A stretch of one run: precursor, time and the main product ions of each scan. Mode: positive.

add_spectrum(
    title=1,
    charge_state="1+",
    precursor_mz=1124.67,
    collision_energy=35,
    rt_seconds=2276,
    mz=[1066.66, 1065.66, 1106.66, 1105.67, 995.67, 1096.71, 1038.63, 994.59, 1037.72, 1067.78],
    intensity=[100.00, 41.21, 27.61, 9.10, 7.25, 3.61, 3.35, 3.27, 2.43, 2.06]
)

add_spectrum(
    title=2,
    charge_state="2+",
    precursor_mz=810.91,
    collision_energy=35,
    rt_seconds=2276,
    mz=[736.62, 680.09, 1164.56, 788.11, 666.00, 722.73, 737.48, 793.26, 1165.68, 1065.60],
    intensity=[100.00, 56.40, 15.11, 15.05, 14.23, 14.03, 9.33, 7.51, 6.65, 5.59]
)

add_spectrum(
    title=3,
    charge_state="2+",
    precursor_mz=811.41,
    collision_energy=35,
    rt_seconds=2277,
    mz=[736.77, 680.22, 788.43, 737.60, 1165.50, 666.55, 793.59, 1164.57, 722.70, 681.06],
    intensity=[100.00, 39.92, 25.05, 15.45, 13.71, 11.68, 9.80, 9.25, 8.81, 8.23]
)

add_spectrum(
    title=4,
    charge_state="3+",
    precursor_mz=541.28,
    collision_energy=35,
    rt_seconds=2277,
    mz=[736.85, 491.56, 509.96, 525.79, 680.18, 498.07],
    intensity=[100.00, 12.54, 10.09, 7.97, 3.72, 2.30]
)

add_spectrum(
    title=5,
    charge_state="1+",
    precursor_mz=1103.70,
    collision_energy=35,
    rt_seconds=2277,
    mz=[666.36, 667.41, 1085.67, 665.26, 1045.49, 648.32, 647.37, 486.37, 485.37, 649.43],
    intensity=[100.00, 68.02, 52.25, 37.43, 33.23, 21.39, 19.68, 18.62, 18.01, 16.17]
)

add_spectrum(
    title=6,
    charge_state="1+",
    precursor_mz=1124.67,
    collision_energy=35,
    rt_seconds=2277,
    mz=[1066.64, 1106.80, 1065.74, 1106.17, 995.70, 1096.70, 1038.68, 1067.71, 1062.79, 864.63],
    intensity=[100.00, 21.77, 19.52, 10.86, 7.14, 4.33, 3.83, 2.87, 2.26, 2.20]
)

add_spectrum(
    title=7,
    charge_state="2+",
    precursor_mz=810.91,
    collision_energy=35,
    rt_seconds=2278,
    mz=[736.67, 680.07, 788.13, 1164.57, 722.54, 1165.60, 665.79, 793.61, 1221.66, 1065.58],
    intensity=[100.00, 43.60, 17.97, 14.39, 11.87, 8.21, 7.48, 7.28, 7.28, 5.90]
)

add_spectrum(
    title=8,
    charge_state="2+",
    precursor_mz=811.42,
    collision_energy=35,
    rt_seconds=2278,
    mz=[736.66, 680.13, 737.52, 788.19, 1164.55, 722.71, 1165.61, 680.96, 666.53, 727.99],
    intensity=[100.00, 49.93, 16.65, 14.23, 13.89, 12.49, 10.55, 10.17, 7.54, 7.03]
)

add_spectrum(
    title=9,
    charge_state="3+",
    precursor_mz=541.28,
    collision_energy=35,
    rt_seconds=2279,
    mz=[736.87, 491.57, 526.05, 509.88, 680.37, 498.01],
    intensity=[100.00, 11.24, 7.98, 6.14, 5.96, 3.49]
)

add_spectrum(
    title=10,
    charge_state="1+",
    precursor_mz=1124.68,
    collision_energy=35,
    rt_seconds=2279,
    mz=[1066.64, 1065.64, 1106.66, 1105.65, 995.63, 994.58, 1096.63, 1038.62, 1067.66, 864.65],
    intensity=[100.00, 40.65, 23.14, 9.06, 6.85, 3.67, 3.55, 2.83, 2.23, 2.14]
)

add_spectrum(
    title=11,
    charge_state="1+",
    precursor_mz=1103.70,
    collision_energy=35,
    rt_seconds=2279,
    mz=[666.36, 667.33, 1085.63, 665.43, 486.32, 648.30, 649.40, 1045.51, 1044.77, 972.61],
    intensity=[100.00, 95.07, 72.80, 39.31, 30.86, 29.52, 22.40, 21.90, 19.67, 17.02]
)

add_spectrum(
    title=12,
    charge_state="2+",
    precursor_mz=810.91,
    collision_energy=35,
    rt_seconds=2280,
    mz=[736.58, 680.10, 1164.52, 788.11, 1165.54, 737.43, 665.87, 722.43, 1065.54, 793.25],
    intensity=[100.00, 55.81, 19.30, 17.58, 11.89, 11.15, 9.66, 8.68, 8.58, 8.42]
)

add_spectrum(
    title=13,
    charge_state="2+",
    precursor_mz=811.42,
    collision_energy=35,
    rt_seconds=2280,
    mz=[736.67, 680.17, 737.44, 788.17, 1164.52, 1165.55, 666.60, 722.69, 793.65, 788.99],
    intensity=[100.00, 46.63, 22.18, 20.47, 12.68, 11.96, 11.25, 10.36, 7.79, 6.46]
)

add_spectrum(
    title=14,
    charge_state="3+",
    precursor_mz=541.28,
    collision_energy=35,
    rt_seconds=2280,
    mz=[736.87, 491.52, 509.83, 525.79, 680.28, 498.07, 583.06, 529.51],
    intensity=[100.00, 14.78, 9.66, 8.27, 5.12, 4.91, 2.10, 2.01]
)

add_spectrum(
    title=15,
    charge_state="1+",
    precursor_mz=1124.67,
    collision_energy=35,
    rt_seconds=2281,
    mz=[1066.64, 1065.61, 1106.66, 1105.65, 995.60, 994.58, 1096.61, 1038.75, 1037.67, 864.55],
    intensity=[100.00, 69.24, 22.85, 15.58, 6.96, 5.51, 4.28, 3.99, 2.64, 2.22]
)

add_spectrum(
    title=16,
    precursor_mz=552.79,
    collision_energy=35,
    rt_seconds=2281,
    mz=[457.13, 541.73, 481.20, 533.71, 535.99, 468.21, 325.25, 324.27, 451.26, 527.44],
    intensity=[100.00, 83.94, 65.72, 51.42, 47.22, 46.53, 42.77, 40.55, 38.79, 38.60]
)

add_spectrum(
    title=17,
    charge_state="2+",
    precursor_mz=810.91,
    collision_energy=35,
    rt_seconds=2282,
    mz=[736.30, 737.02, 680.10, 1164.56, 788.57, 787.85, 666.14, 723.09, 793.21, 1065.52],
    intensity=[100.00, 90.14, 82.32, 31.86, 19.08, 18.35, 17.63, 13.00, 12.40, 12.18]
)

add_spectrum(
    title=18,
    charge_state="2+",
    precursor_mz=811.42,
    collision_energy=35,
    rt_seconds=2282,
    mz=[736.73, 680.21, 737.53, 788.34, 680.96, 1165.55, 666.28, 1164.56, 722.83, 789.01],
    intensity=[100.00, 46.39, 20.42, 17.09, 14.47, 12.79, 10.96, 10.42, 10.05, 6.99]
)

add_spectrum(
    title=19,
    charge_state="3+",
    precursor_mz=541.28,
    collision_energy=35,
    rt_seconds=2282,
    mz=[736.87, 491.56, 509.91, 525.89, 498.17, 680.25, 583.11],
    intensity=[100.00, 13.21, 8.81, 5.31, 2.98, 2.93, 2.04]
)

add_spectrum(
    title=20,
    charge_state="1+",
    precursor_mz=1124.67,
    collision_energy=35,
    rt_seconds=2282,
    mz=[1066.64, 1065.65, 1106.72, 1105.73, 995.56, 1038.70, 994.57, 1096.71, 864.57, 1067.64],
    intensity=[100.00, 38.55, 25.51, 7.60, 5.81, 3.92, 3.04, 3.00, 2.41, 2.19]
)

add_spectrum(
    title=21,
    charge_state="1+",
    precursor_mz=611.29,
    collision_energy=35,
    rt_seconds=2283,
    mz=[449.28, 398.31, 397.28, 448.34, 578.36, 399.34, 450.34, 195.16, 579.38, 366.28],
    intensity=[100.00, 85.94, 43.02, 41.43, 27.22, 25.56, 25.17, 14.73, 12.38, 12.00]
)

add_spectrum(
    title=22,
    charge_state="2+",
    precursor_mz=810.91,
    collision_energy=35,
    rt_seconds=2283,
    mz=[736.59, 680.15, 788.10, 1164.50, 666.13, 1165.54, 722.40, 737.52, 1065.40, 793.65],
    intensity=[100.00, 51.12, 20.36, 14.21, 12.87, 10.57, 10.50, 8.26, 8.26, 7.80]
)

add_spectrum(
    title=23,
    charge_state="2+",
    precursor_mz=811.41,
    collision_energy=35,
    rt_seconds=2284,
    mz=[736.77, 680.59, 737.56, 679.98, 1165.42, 788.40, 666.39, 722.87, 1164.49, 789.02],
    intensity=[100.00, 43.70, 25.68, 19.84, 19.14, 17.63, 16.71, 14.87, 9.18, 8.19]
)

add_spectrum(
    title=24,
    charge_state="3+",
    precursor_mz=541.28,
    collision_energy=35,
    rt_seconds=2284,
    mz=[736.86, 491.62, 510.04, 680.28, 498.08, 526.11, 525.49],
    intensity=[100.00, 13.00, 12.10, 5.69, 4.44, 4.11, 2.52]
)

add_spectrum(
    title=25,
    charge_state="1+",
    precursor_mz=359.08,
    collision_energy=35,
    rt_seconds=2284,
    mz=[344.15, 345.07],
    intensity=[100.00, 11.16]
)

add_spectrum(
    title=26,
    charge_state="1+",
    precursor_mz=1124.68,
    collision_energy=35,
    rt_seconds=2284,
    mz=[1066.60, 1065.59, 1106.65, 995.58, 1105.57, 1096.62, 1038.75, 864.58],
    intensity=[100.00, 30.91, 28.30, 8.05, 6.31, 3.51, 2.90, 2.53]
)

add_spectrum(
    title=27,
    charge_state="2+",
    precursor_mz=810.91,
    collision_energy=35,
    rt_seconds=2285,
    mz=[736.62, 680.09, 788.15, 793.51, 1164.54, 665.99, 737.44, 722.65, 1165.61, 1065.54],
    intensity=[100.00, 43.51, 14.49, 13.42, 12.26, 11.63, 10.63, 7.46, 6.95, 6.58]
)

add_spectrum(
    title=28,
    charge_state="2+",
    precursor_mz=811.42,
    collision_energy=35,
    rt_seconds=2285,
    mz=[736.69, 680.18, 737.48, 788.24, 1165.54, 666.21, 680.93, 793.54, 722.67, 1164.52],
    intensity=[100.00, 49.61, 24.79, 20.07, 15.39, 12.82, 12.74, 11.60, 11.16, 11.15]
)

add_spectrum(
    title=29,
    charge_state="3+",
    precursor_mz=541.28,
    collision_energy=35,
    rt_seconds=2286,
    mz=[736.78, 491.55, 737.45, 680.26, 509.90, 525.87, 498.11, 482.34, 583.00],
    intensity=[100.00, 14.25, 9.21, 8.79, 8.68, 7.34, 5.12, 2.39, 2.15]
)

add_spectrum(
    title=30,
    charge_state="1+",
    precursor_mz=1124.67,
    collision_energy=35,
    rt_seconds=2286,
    mz=[1066.67, 1065.72, 1106.72, 1105.72, 995.62, 994.60, 1038.66, 1096.70, 864.48],
    intensity=[100.00, 52.34, 25.88, 11.71, 7.61, 4.36, 3.75, 3.49, 2.31]
)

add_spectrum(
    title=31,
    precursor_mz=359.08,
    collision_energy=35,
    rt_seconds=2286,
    mz=[344.14, 345.20],
    intensity=[100.00, 11.06]
)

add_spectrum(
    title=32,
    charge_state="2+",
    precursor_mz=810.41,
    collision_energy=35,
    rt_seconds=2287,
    mz=[736.33, 737.06, 679.80, 680.50, 788.15, 1164.61, 666.12, 722.75, 793.41, 1165.58],
    intensity=[100.00, 87.74, 46.92, 37.92, 33.42, 25.88, 19.65, 18.68, 14.34, 14.31]
)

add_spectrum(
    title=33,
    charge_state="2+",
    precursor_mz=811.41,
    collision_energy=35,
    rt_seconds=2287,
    mz=[736.78, 680.23, 737.54, 1165.55, 788.20, 722.79, 681.08, 666.18, 1164.48, 793.79],
    intensity=[100.00, 53.96, 27.17, 15.30, 14.86, 12.95, 12.29, 12.24, 10.36, 9.26]
)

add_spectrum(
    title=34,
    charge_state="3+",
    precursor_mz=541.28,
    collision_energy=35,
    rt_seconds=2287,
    mz=[736.80, 491.55, 509.86, 680.22, 525.94, 498.03, 525.29],
    intensity=[100.00, 14.28, 8.34, 4.87, 3.44, 3.34, 2.25]
)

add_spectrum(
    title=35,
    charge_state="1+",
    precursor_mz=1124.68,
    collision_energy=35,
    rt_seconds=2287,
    mz=[1066.63, 1065.62, 1106.64, 1105.64, 995.65, 994.67, 1038.63, 1096.71, 1095.70, 1037.61],
    intensity=[100.00, 77.00, 27.00, 15.32, 7.53, 6.23, 3.92, 3.64, 2.71, 2.62]
)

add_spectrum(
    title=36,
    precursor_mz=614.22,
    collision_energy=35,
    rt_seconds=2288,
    mz=[596.60, 595.65, 401.39, 452.36, 579.23, 398.70, 368.97, 539.79, 555.02, 590.51],
    intensity=[100.00, 70.12, 37.94, 27.71, 27.61, 27.44, 26.32, 26.03, 21.31, 21.03]
)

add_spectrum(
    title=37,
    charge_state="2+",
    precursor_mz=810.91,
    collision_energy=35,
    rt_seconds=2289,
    mz=[736.38, 680.12, 737.03, 1164.51, 788.17, 666.16, 722.63, 1165.56, 1065.37, 793.58],
    intensity=[100.00, 87.01, 74.37, 32.20, 32.06, 24.12, 20.67, 18.21, 13.40, 10.75]
)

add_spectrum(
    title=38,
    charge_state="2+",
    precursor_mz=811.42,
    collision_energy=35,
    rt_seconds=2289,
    mz=[736.69, 680.29, 788.42, 737.54, 1165.55, 681.08, 722.78, 666.15, 793.98, 1164.59],
    intensity=[100.00, 50.93, 26.95, 26.03, 16.82, 15.05, 14.67, 13.62, 10.57, 10.02]
)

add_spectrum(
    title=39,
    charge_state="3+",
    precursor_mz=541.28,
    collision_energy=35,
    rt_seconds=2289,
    mz=[736.77, 491.54, 509.91, 737.54, 525.81, 680.21, 497.87],
    intensity=[100.00, 13.40, 12.45, 7.28, 6.75, 5.14, 2.90]
)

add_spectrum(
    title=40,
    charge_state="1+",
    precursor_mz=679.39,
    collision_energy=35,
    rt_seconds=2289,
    mz=[661.60, 658.02, 566.00, 662.87, 581.62, 442.56, 422.36, 251.63, 266.97, 607.51],
    intensity=[100.00, 26.15, 15.43, 15.25, 14.67, 13.48, 12.12, 11.18, 9.39, 8.49]
)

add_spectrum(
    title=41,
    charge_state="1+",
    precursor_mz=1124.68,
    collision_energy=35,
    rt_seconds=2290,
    mz=[1066.65, 1065.69, 1106.71, 1105.79, 995.65, 994.58, 1096.71, 1038.72, 1037.80, 864.57],
    intensity=[100.00, 55.66, 23.14, 16.53, 7.11, 5.32, 4.15, 3.12, 2.45, 2.14]
)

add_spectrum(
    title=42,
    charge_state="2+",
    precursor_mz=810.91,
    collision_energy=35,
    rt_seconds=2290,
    mz=[736.60, 680.05, 1164.65, 666.03, 722.63, 787.89, 737.49, 1165.66, 1221.64, 793.49],
    intensity=[100.00, 53.37, 18.15, 14.00, 13.72, 13.62, 12.32, 8.99, 8.58, 7.65]
)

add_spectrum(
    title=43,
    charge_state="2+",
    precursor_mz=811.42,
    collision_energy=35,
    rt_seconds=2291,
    mz=[736.66, 680.16, 737.54, 788.22, 1165.53, 722.76, 1164.47, 681.10, 793.69, 665.97],
    intensity=[100.00, 46.14, 28.44, 17.26, 16.94, 14.15, 13.26, 10.63, 9.80, 6.22]
)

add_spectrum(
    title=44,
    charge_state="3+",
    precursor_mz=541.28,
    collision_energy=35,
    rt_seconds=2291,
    mz=[736.87, 491.56, 509.92, 680.21, 497.97, 525.94],
    intensity=[100.00, 10.89, 8.07, 4.57, 3.57, 2.51]
)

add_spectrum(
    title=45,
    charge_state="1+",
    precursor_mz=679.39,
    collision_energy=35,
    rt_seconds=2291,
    mz=[657.51, 662.18, 666.00, 549.49, 263.87, 481.40, 424.28, 468.45, 379.36, 415.55],
    intensity=[100.00, 91.16, 90.48, 41.65, 32.01, 31.37, 28.15, 27.64, 26.54, 22.66]
)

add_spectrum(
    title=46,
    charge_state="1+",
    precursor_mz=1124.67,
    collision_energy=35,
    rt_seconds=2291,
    mz=[1066.70, 1065.79, 1106.70, 1105.68, 995.60, 994.51, 1038.74, 1096.62, 1037.80, 1095.69],
    intensity=[100.00, 74.46, 27.51, 13.55, 10.10, 5.62, 4.81, 4.80, 2.74, 2.38]
)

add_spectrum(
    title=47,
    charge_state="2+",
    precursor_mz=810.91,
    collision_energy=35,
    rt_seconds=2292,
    mz=[736.56, 679.84, 680.54, 722.61, 1164.53, 666.07, 788.56, 737.41, 1165.54, 787.88],
    intensity=[100.00, 34.06, 30.22, 17.15, 16.65, 15.58, 11.72, 10.46, 10.11, 9.64]
)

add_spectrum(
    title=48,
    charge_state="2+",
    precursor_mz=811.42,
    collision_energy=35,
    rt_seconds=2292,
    mz=[736.75, 680.50, 737.53, 788.30, 679.80, 1164.69, 1165.61, 666.13, 722.72, 1222.55],
    intensity=[100.00, 46.39, 25.29, 22.41, 18.05, 14.56, 12.99, 11.87, 11.68, 7.12]
)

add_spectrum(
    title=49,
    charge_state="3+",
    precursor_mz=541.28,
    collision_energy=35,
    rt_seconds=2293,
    mz=[736.79, 491.52, 509.90, 737.48, 525.92, 680.36, 582.87],
    intensity=[100.00, 14.84, 9.58, 8.40, 5.83, 4.35, 2.05]
)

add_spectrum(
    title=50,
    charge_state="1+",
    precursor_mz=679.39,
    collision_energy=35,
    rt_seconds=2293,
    mz=[359.29, 581.83, 446.06, 651.25, 665.86, 384.31, 538.15, 259.17, 583.56, 661.25],
    intensity=[100.00, 86.77, 62.94, 41.43, 36.91, 33.28, 31.27, 28.66, 26.59, 26.22]
)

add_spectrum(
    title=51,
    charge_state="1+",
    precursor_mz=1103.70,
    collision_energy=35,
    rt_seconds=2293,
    mz=[666.30, 667.23, 1085.77, 665.41, 1045.46, 648.32, 486.33, 893.37, 647.40, 649.36],
    intensity=[100.00, 70.02, 57.23, 49.24, 35.79, 33.37, 25.78, 23.75, 22.20, 20.45]
)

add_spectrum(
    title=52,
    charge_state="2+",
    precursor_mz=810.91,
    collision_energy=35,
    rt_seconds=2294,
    mz=[736.33, 680.07, 737.02, 788.18, 1164.61, 722.68, 666.13, 1165.63, 793.29, 1065.51],
    intensity=[100.00, 87.55, 77.44, 32.30, 28.76, 20.92, 19.04, 16.82, 14.27, 12.12]
)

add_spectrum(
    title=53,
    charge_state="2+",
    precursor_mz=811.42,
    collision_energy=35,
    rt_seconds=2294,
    mz=[736.68, 680.52, 737.54, 679.89, 788.17, 1164.50, 666.20, 722.74, 1165.52, 794.05],
    intensity=[100.00, 36.40, 21.94, 19.14, 15.97, 13.76, 13.21, 12.56, 12.52, 7.45]
)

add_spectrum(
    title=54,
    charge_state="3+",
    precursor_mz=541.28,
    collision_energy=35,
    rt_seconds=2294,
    mz=[736.76, 491.54, 509.95, 525.78, 737.44, 680.18, 498.06, 582.95],
    intensity=[100.00, 12.34, 9.15, 6.38, 4.59, 4.09, 3.24, 2.39]
)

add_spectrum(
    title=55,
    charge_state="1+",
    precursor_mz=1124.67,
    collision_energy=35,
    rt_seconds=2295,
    mz=[1066.65, 1065.73, 1106.69, 1105.69, 995.66, 994.55, 1096.68, 1037.81, 1038.76, 1095.79],
    intensity=[100.00, 85.01, 26.17, 18.82, 7.64, 6.96, 4.26, 3.67, 3.57, 2.95]
)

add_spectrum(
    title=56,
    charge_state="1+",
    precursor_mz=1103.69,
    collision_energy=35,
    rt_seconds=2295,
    mz=[666.31, 667.36, 1085.56, 1045.50, 665.30, 648.46, 486.35, 649.44, 647.35, 893.45],
    intensity=[100.00, 87.26, 59.47, 42.53, 39.60, 29.61, 24.49, 18.70, 12.82, 12.78]
)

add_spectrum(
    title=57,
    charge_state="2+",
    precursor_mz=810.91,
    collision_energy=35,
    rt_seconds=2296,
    mz=[736.58, 679.85, 680.51, 788.15, 1164.54, 722.64, 1165.57, 737.39, 665.87, 793.22],
    intensity=[100.00, 30.69, 22.52, 22.34, 18.13, 15.31, 12.99, 11.43, 8.97, 8.25]
)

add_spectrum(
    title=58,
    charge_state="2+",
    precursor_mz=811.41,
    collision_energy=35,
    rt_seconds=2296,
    mz=[737.14, 680.22, 736.52, 1165.56, 788.38, 681.03, 666.32, 722.94, 793.66, 789.20],
    intensity=[100.00, 46.09, 37.38, 22.86, 19.34, 14.95, 13.10, 11.35, 10.02, 9.38]
)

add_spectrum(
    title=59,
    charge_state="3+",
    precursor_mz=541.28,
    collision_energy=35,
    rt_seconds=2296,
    mz=[736.82, 491.57, 509.88, 525.89, 680.28, 482.15],
    intensity=[100.00, 16.19, 9.55, 7.15, 5.67, 2.07]
)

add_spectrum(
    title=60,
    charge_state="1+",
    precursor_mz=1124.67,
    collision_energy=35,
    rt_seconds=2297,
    mz=[1066.68, 1065.69, 1106.70, 1105.68, 994.56, 995.72, 1038.70, 1096.71, 1037.69, 1095.72],
    intensity=[100.00, 75.00, 26.03, 17.11, 6.35, 5.81, 4.82, 3.24, 2.70, 2.68]
)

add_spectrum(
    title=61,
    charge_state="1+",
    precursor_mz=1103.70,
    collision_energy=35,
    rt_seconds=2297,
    mz=[666.38, 667.35, 1085.65, 665.47, 1045.38, 647.68, 486.44, 648.53, 649.41, 487.31],
    intensity=[100.00, 92.97, 63.67, 47.95, 35.52, 24.22, 23.78, 21.46, 19.60, 18.43]
)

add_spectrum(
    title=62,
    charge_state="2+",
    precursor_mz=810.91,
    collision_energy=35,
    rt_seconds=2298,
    mz=[736.35, 736.96, 679.90, 680.53, 788.09, 1164.58, 722.53, 666.05, 1165.54, 1065.52],
    intensity=[100.00, 94.73, 44.63, 36.50, 30.08, 27.69, 22.57, 19.89, 16.38, 13.84]
)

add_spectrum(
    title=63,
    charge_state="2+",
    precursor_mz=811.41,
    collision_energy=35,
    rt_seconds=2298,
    mz=[737.01, 680.50, 736.33, 788.28, 679.85, 1165.53, 666.17, 722.82, 1164.51, 793.78],
    intensity=[100.00, 48.95, 31.35, 19.06, 17.86, 16.82, 16.08, 15.11, 14.20, 11.95]
)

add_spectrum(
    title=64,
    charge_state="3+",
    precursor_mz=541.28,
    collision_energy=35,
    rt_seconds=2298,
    mz=[736.86, 491.52, 509.86, 525.85, 680.23, 583.10, 498.42],
    intensity=[100.00, 12.13, 7.37, 6.13, 4.48, 2.67, 2.31]
)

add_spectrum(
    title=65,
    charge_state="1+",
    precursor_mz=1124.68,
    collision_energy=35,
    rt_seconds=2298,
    mz=[1066.64, 1065.62, 1106.68, 1105.74, 995.65, 1096.73, 994.88, 1038.61, 1067.52, 949.55],
    intensity=[100.00, 32.25, 23.46, 7.19, 5.58, 4.59, 4.00, 3.27, 2.31, 2.13]
)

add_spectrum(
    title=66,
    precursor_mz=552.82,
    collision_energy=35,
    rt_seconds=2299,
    mz=[542.08, 489.87, 481.49, 457.04, 425.99, 325.30, 390.46, 490.91, 533.29, 547.12],
    intensity=[100.00, 65.62, 64.55, 58.40, 48.58, 42.38, 41.06, 39.77, 37.26, 33.74]
)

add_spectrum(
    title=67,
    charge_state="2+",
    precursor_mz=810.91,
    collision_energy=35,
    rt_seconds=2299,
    mz=[736.55, 679.86, 680.53, 1164.55, 666.08, 787.92, 788.59, 722.79, 793.43, 737.43],
    intensity=[100.00, 25.10, 24.61, 18.48, 11.79, 11.71, 9.70, 8.52, 7.89, 7.57]
)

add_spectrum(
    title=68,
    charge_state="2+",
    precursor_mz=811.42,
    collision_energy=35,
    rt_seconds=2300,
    mz=[736.78, 680.70, 737.56, 788.33, 1165.60, 666.17, 679.94, 793.67, 723.01, 1164.61],
    intensity=[100.00, 42.82, 26.32, 18.12, 16.50, 13.35, 12.96, 12.56, 12.55, 9.79]
)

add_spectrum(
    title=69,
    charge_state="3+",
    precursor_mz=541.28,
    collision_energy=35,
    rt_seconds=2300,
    mz=[736.80, 491.60, 509.90, 525.88, 680.21, 497.92, 583.12],
    intensity=[100.00, 10.23, 9.01, 5.91, 4.28, 4.07, 2.53]
)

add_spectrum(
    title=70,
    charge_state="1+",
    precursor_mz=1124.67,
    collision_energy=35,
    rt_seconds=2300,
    mz=[1066.61, 1065.65, 1106.67, 1105.69, 995.62, 994.62, 1096.61, 1038.58, 1095.60],
    intensity=[100.00, 64.21, 27.56, 14.67, 5.85, 4.03, 3.67, 3.25, 2.26]
)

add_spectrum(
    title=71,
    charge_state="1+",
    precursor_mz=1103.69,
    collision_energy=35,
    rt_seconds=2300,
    mz=[666.35, 667.43, 1085.57, 1045.45, 665.36, 648.31, 649.34, 485.53, 486.43, 647.24],
    intensity=[100.00, 94.73, 70.07, 46.39, 39.67, 29.69, 29.59, 21.01, 19.51, 16.35]
)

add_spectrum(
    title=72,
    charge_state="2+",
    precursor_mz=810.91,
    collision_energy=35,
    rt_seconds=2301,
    mz=[736.59, 680.07, 788.08, 1164.54, 722.64, 666.05, 737.45, 1165.59, 793.54, 1221.59],
    intensity=[100.00, 48.24, 15.67, 14.78, 13.07, 12.40, 9.36, 9.26, 8.97, 8.50]
)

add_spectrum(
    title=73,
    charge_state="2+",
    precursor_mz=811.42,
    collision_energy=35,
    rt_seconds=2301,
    mz=[737.03, 736.28, 680.18, 788.19, 1164.53, 722.71, 666.26, 1165.56, 680.96, 789.07],
    intensity=[100.00, 53.32, 51.90, 24.21, 18.03, 17.74, 15.38, 15.08, 11.62, 9.39]
)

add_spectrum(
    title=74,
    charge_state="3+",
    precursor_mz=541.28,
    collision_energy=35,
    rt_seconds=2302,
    mz=[736.82, 491.59, 737.47, 509.88, 525.79, 680.28, 498.13, 482.22, 583.14],
    intensity=[100.00, 12.31, 8.81, 7.98, 5.88, 4.33, 4.14, 2.38, 2.22]
)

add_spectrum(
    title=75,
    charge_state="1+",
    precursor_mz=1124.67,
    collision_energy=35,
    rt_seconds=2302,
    mz=[1066.63, 1065.69, 1106.66, 1105.73, 994.65, 995.64, 1038.67, 1096.76, 1037.71, 1095.76],
    intensity=[100.00, 81.59, 25.88, 17.33, 6.60, 6.24, 4.28, 4.04, 3.23, 2.57]
)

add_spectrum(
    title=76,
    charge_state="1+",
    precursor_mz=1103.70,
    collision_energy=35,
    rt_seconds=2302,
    mz=[666.32, 667.45, 1085.61, 665.30, 648.34, 649.36, 486.37, 1045.53, 485.45, 893.53],
    intensity=[100.00, 80.08, 58.20, 44.90, 26.83, 22.78, 22.25, 17.52, 16.11, 15.32]
)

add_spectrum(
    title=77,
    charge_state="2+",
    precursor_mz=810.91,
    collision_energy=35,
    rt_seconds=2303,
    mz=[736.40, 680.07, 737.03, 788.16, 1164.54, 1165.61, 722.71, 666.06, 1065.51, 727.84],
    intensity=[100.00, 82.71, 77.05, 28.47, 25.00, 16.94, 16.71, 14.54, 13.60, 12.82]
)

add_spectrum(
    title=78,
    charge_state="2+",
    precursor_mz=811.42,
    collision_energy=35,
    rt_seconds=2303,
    mz=[736.83, 680.20, 737.50, 788.23, 1165.59, 681.04, 722.82, 793.74, 1164.51, 1222.57],
    intensity=[100.00, 33.20, 22.77, 18.37, 16.24, 13.27, 11.49, 10.52, 7.96, 7.88]
)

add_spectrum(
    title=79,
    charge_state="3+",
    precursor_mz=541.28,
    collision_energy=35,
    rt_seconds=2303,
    mz=[736.79, 491.62, 737.46, 509.99, 680.28, 526.03, 497.97, 482.12],
    intensity=[100.00, 15.72, 13.09, 8.84, 5.36, 5.08, 2.84, 2.46]
)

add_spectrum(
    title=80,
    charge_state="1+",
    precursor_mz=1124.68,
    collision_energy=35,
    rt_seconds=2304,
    mz=[1066.66, 1065.66, 1106.67, 1105.71, 994.59, 995.66, 1096.72, 1038.64, 1037.66, 1095.66],
    intensity=[100.00, 92.97, 26.34, 21.03, 8.05, 7.18, 4.11, 3.70, 3.27, 3.00]
)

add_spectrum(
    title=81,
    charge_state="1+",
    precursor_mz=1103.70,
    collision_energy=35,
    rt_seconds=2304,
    mz=[666.31, 667.40, 665.37, 1085.61, 1045.53, 648.36, 486.31, 649.46, 647.39, 1084.90],
    intensity=[100.00, 72.56, 56.30, 54.74, 40.60, 29.88, 26.15, 22.50, 20.07, 17.88]
)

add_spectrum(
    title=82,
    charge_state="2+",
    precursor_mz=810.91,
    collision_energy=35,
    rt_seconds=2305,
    mz=[736.62, 679.85, 680.47, 788.14, 1164.54, 666.09, 722.63, 1165.58, 1065.53, 793.20],
    intensity=[100.00, 27.47, 24.19, 16.32, 16.25, 13.20, 12.61, 9.31, 8.03, 7.39]
)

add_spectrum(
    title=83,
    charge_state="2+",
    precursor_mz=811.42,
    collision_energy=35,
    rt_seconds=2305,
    mz=[736.75, 680.15, 737.51, 788.31, 1165.56, 681.01, 722.96, 1164.55, 666.51, 793.52],
    intensity=[100.00, 49.54, 35.01, 20.54, 17.76, 14.83, 12.06, 12.05, 11.29, 8.67]
)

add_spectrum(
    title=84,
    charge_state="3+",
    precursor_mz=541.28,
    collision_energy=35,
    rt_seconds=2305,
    mz=[736.86, 491.64, 509.81, 525.79, 680.24, 498.26],
    intensity=[100.00, 10.22, 7.53, 5.56, 4.66, 3.34]
)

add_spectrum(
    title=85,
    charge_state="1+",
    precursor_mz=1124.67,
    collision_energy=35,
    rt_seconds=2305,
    mz=[1066.62, 1065.62, 1106.78, 1105.71, 995.64, 994.66, 1096.76, 1038.66, 1037.69, 863.44],
    intensity=[100.00, 65.14, 26.54, 14.73, 6.51, 5.44, 3.89, 3.52, 2.76, 2.28]
)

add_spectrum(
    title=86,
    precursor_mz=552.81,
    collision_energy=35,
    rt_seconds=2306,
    mz=[324.31, 495.10, 457.20, 541.74, 498.35, 536.16, 508.40, 473.76, 534.18, 425.73],
    intensity=[100.00, 74.22, 69.68, 67.19, 60.45, 57.32, 54.98, 47.88, 45.41, 44.70]
)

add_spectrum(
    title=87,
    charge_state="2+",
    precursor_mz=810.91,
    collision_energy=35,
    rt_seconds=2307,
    mz=[736.34, 680.07, 737.07, 788.15, 1164.57, 722.70, 1165.51, 666.12, 1065.51, 1221.54],
    intensity=[100.00, 76.61, 70.70, 30.08, 26.00, 17.58, 17.13, 17.08, 13.92, 12.42]
)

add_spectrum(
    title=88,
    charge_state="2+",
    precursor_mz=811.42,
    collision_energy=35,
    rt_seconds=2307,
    mz=[736.64, 680.13, 737.47, 788.20, 1164.52, 1165.50, 666.19, 680.99, 723.02, 793.23],
    intensity=[100.00, 47.14, 22.34, 15.84, 13.28, 13.28, 12.33, 10.74, 10.33, 8.56]
)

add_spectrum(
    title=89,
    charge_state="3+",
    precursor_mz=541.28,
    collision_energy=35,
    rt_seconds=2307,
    mz=[736.75, 491.51, 509.75, 525.73, 737.45, 680.25, 482.16],
    intensity=[100.00, 11.68, 8.61, 6.23, 5.15, 4.31, 2.09]
)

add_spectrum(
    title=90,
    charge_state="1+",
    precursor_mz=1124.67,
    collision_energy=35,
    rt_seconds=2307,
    mz=[1066.68, 1065.67, 1106.74, 1105.72, 995.71, 994.60, 1038.73, 1096.79, 1037.65, 1095.73],
    intensity=[100.00, 62.79, 26.05, 13.92, 7.42, 4.43, 3.94, 3.70, 2.99, 2.42]
)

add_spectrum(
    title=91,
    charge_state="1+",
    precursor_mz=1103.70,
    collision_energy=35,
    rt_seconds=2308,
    mz=[666.30, 667.29, 1085.52, 665.31, 1045.56, 648.34, 649.37, 485.41, 486.33, 487.37],
    intensity=[100.00, 89.11, 62.16, 38.16, 36.43, 32.18, 25.61, 20.84, 19.89, 18.70]
)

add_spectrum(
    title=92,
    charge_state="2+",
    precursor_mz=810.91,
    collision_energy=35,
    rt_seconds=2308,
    mz=[736.62, 680.11, 788.14, 1164.54, 666.08, 737.47, 1165.56, 723.03, 722.36, 681.04],
    intensity=[100.00, 53.86, 21.68, 18.60, 13.10, 12.19, 9.83, 8.33, 7.53, 7.52]
)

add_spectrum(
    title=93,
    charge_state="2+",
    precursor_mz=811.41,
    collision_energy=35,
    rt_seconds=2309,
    mz=[736.70, 680.33, 737.51, 788.50, 1164.53, 666.23, 1165.57, 793.74, 723.17, 1066.50],
    intensity=[100.00, 66.36, 30.54, 16.71, 15.44, 15.41, 14.09, 8.69, 7.48, 7.23]
)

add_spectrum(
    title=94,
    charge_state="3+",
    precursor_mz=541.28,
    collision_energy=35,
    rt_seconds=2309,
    mz=[736.87, 491.62, 509.82, 525.98, 680.26, 583.22, 498.23],
    intensity=[100.00, 11.21, 6.34, 6.29, 3.62, 2.70, 2.31]
)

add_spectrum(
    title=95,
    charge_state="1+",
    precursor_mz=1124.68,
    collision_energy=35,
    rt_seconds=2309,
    mz=[1065.71, 1066.63, 1105.74, 1106.70, 994.68, 995.74, 1038.74, 1037.68, 1095.68, 1096.70],
    intensity=[100.00, 95.90, 24.29, 23.02, 7.54, 5.56, 4.14, 3.57, 3.57, 2.99]
)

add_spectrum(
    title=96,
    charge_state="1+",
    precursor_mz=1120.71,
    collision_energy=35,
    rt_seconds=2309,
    mz=[1007.72, 1093.83, 1092.94, 1063.53, 1102.88, 879.13, 892.62, 991.65, 512.03, 864.38],
    intensity=[100.00, 58.50, 39.82, 36.33, 29.86, 28.17, 21.36, 20.00, 19.34, 18.92]
)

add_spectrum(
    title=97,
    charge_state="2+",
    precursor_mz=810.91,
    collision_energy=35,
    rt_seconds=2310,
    mz=[736.99, 736.30, 679.82, 680.46, 1164.56, 666.10, 787.86, 788.54, 722.39, 1165.51],
    intensity=[100.00, 94.97, 56.20, 52.15, 28.15, 27.22, 22.11, 20.23, 18.35, 18.14]
)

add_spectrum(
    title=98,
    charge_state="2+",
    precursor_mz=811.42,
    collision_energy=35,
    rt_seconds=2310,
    mz=[736.78, 680.25, 737.53, 1165.48, 788.29, 681.01, 666.19, 1164.53, 722.75, 793.98],
    intensity=[100.00, 41.99, 23.16, 17.58, 16.44, 14.49, 13.55, 10.57, 9.81, 8.10]
)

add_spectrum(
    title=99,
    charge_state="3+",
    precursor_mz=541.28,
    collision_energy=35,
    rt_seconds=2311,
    mz=[736.79, 491.58, 509.89, 737.44, 525.93, 680.24, 497.83],
    intensity=[100.00, 13.26, 8.35, 5.53, 5.39, 4.97, 3.12]
)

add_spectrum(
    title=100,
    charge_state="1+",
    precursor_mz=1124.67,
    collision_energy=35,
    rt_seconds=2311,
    mz=[1066.61, 1065.62, 1106.66, 1105.62, 995.59, 994.61, 1096.71, 1038.72, 1037.69],
    intensity=[100.00, 58.79, 23.62, 13.76, 6.77, 5.23, 4.17, 3.25, 2.41]
)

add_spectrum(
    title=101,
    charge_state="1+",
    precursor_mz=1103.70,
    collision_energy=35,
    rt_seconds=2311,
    mz=[666.27, 667.41, 1085.60, 665.31, 1045.48, 648.25, 486.37, 649.36, 487.28, 647.31],
    intensity=[100.00, 78.17, 47.46, 43.63, 29.91, 24.27, 23.71, 20.23, 18.51, 17.21]
)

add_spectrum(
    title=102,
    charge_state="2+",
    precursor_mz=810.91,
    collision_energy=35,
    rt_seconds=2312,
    mz=[736.59, 679.76, 680.39, 788.12, 1164.55, 666.13, 1165.56, 737.47, 722.57, 793.53],
    intensity=[100.00, 31.96, 22.07, 19.12, 17.92, 12.95, 9.83, 9.79, 8.83, 8.14]
)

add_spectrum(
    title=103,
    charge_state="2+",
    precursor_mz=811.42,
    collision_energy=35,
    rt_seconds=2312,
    mz=[737.03, 680.16, 736.32, 788.23, 666.15, 1165.55, 1164.59, 723.17, 681.11, 722.48],
    intensity=[100.00, 71.48, 54.79, 22.39, 19.60, 17.48, 14.58, 11.16, 10.59, 10.26]
)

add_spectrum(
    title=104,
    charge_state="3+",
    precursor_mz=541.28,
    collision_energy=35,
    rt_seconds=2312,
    mz=[736.81, 491.60, 737.46, 509.92, 525.99, 680.33, 498.13],
    intensity=[100.00, 14.11, 11.03, 10.81, 7.17, 5.60, 5.57]
)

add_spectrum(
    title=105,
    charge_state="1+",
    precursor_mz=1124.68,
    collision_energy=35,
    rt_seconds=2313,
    mz=[1065.70, 1066.64, 1106.68, 1105.72, 994.67, 995.69, 1038.66, 1037.67, 1095.71, 1096.72],
    intensity=[100.00, 94.97, 23.77, 20.70, 7.84, 6.52, 3.55, 3.49, 3.33, 2.69]
)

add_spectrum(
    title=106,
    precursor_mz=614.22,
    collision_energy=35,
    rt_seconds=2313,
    mz=[596.15, 597.00, 539.14, 451.19, 452.20, 555.51, 541.41, 478.99, 522.15, 581.14],
    intensity=[100.00, 55.27, 37.23, 35.86, 32.01, 21.12, 18.97, 17.71, 15.36, 15.36]
)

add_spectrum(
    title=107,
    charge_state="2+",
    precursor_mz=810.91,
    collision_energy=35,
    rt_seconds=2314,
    mz=[736.61, 680.09, 788.33, 1164.49, 722.39, 1165.60, 737.48, 666.54, 665.83, 1065.48],
    intensity=[100.00, 47.31, 21.63, 17.08, 11.94, 9.76, 8.95, 8.73, 8.51, 7.71]
)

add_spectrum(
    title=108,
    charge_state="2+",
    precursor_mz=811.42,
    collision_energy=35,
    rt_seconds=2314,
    mz=[736.75, 680.48, 737.50, 788.28, 1165.56, 679.79, 1164.55, 722.80, 1222.64, 666.15],
    intensity=[100.00, 48.05, 20.34, 17.81, 14.76, 12.99, 11.62, 10.57, 9.01, 8.98]
)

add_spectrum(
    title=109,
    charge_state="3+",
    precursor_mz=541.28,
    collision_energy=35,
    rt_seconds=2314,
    mz=[736.76, 491.50, 509.94, 525.87, 737.45, 498.10, 680.38],
    intensity=[100.00, 13.24, 8.98, 5.25, 4.66, 4.66, 3.57]
)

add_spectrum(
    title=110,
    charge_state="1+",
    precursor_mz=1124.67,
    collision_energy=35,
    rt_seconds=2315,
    mz=[1066.62, 1065.64, 1106.72, 1105.67, 995.63, 994.56, 1038.68, 1096.64, 1037.68, 1095.63],
    intensity=[100.00, 79.15, 24.69, 14.32, 6.32, 6.23, 4.21, 3.87, 2.42, 2.11]
)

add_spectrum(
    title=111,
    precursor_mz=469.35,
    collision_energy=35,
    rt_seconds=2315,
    mz=[451.34, 452.16, 288.12, 190.23, 331.61, 424.38, 296.47, 307.26, 323.13, 135.12],
    intensity=[100.00, 42.04, 22.74, 22.64, 22.08, 21.55, 21.14, 19.85, 18.02, 16.49]
)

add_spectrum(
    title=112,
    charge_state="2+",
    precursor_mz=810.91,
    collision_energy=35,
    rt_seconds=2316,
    mz=[736.28, 737.03, 680.06, 1164.57, 722.69, 787.96, 1165.56, 788.62, 665.79, 1065.55],
    intensity=[100.00, 94.58, 93.65, 30.32, 26.22, 22.57, 17.07, 14.94, 12.12, 12.09]
)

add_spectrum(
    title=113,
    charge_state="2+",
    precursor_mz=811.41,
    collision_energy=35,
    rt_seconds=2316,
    mz=[736.76, 680.22, 737.50, 788.51, 722.89, 1165.59, 680.99, 666.57, 1164.56, 793.64],
    intensity=[100.00, 48.51, 35.06, 22.44, 17.63, 16.25, 13.35, 12.50, 8.92, 8.54]
)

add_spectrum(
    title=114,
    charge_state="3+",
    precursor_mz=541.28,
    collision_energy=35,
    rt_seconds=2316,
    mz=[736.81, 491.56, 509.86, 737.43, 680.27, 525.89, 498.14, 583.20],
    intensity=[100.00, 13.70, 8.16, 5.70, 5.43, 5.21, 3.67, 2.53]
)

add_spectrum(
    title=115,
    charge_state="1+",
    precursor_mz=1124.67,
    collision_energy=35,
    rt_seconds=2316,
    mz=[1066.59, 1065.65, 1106.63, 1105.63, 995.74, 994.62, 1096.67, 1038.68, 1037.64, 863.47],
    intensity=[100.00, 68.99, 25.37, 14.54, 7.07, 5.21, 3.78, 3.70, 2.16, 2.08]
)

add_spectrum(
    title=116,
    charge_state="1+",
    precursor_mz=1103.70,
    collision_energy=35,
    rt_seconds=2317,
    mz=[666.31, 667.33, 1085.62, 665.33, 1045.38, 648.42, 649.40, 486.51, 972.40, 487.30],
    intensity=[100.00, 96.68, 74.90, 45.83, 37.57, 28.42, 27.17, 21.80, 16.26, 14.44]
)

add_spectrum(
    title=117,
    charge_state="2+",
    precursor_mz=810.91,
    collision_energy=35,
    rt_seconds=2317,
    mz=[736.37, 737.11, 680.01, 1164.55, 666.07, 787.82, 1221.52, 722.37, 793.16, 1165.57],
    intensity=[100.00, 84.72, 79.35, 31.30, 20.17, 18.38, 14.31, 14.29, 13.81, 13.55]
)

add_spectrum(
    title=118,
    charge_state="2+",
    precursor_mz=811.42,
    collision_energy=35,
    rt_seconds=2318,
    mz=[736.71, 680.15, 737.48, 788.57, 681.03, 1165.56, 1164.49, 666.17, 722.82, 1222.63],
    intensity=[100.00, 50.98, 31.30, 16.65, 14.15, 13.84, 13.49, 11.68, 11.68, 7.05]
)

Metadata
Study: Comparison of leaf metabolites among spinach varieties 2
